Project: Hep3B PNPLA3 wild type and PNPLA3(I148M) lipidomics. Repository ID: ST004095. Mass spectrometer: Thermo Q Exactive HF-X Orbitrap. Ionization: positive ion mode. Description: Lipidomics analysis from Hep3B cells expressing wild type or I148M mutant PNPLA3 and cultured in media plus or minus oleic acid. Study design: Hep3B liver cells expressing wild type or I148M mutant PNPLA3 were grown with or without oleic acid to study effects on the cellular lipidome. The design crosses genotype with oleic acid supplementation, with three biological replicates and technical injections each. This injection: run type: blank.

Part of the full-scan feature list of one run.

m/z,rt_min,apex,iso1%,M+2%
252.1805,13.63,9.8e4,-,-
547.0721,13.63,8.8e4,-,-
348.2014,13.63,8.4e4,-,-
233.1534,13.64,1.2e5,-,-
331.2174,13.64,1.0e5,-,-
774.6707,13.64,7.7e4,-,-
272.2219,13.67,1.2e5,-,-
280.0965,13.67,8.5e4,-,-
577.5124,13.69,1.5e5,-,-
496.3853,13.69,9.7e4,-,-
291.2722,13.69,9.5e4,-,-
591.5654,13.69,9.2e4,-,-
311.2208,13.69,7.5e4,-,-
316.2117,13.70,8.7e4,-,-
218.1386,13.70,7.8e4,-,-
762.5564,13.72,1.4e5,-,-
302.2325,13.72,1.1e5,-,-
335.2196,13.72,9.8e4,-,-
230.1386,13.72,9.2e4,-,-
552.2438,13.72,8.4e4,-,-
646.5006,13.72,8.1e4,-,-
549.4817,13.73,1.0e5,-,-
308.2428,13.73,8.9e4,-,-
248.1239,13.73,8.8e4,-,-
371.1010,13.73,7.9e4,-,-
377.3257,13.75,8.2e4,-,-
408.3320,13.75,8.0e4,-,-
506.5127,13.76,8.9e4,-,-
539.3114,13.76,7.7e4,-,-
256.1541,13.76,7.7e4,-,-
718.5296,13.76,7.6e4,-,-
227.1636,13.78,1.1e5,-,-
421.3347,13.78,8.3e4,-,-
377.3026,13.79,1.0e5,-,-
528.4103,13.81,9.2e4,-,-
402.3366,13.81,7.6e4,-,-
464.3574,13.82,1.1e5,-,-
265.2161,13.82,9.2e4,-,-
413.3237,13.82,8.3e4,-,-
349.2713,13.84,9.1e4,-,-
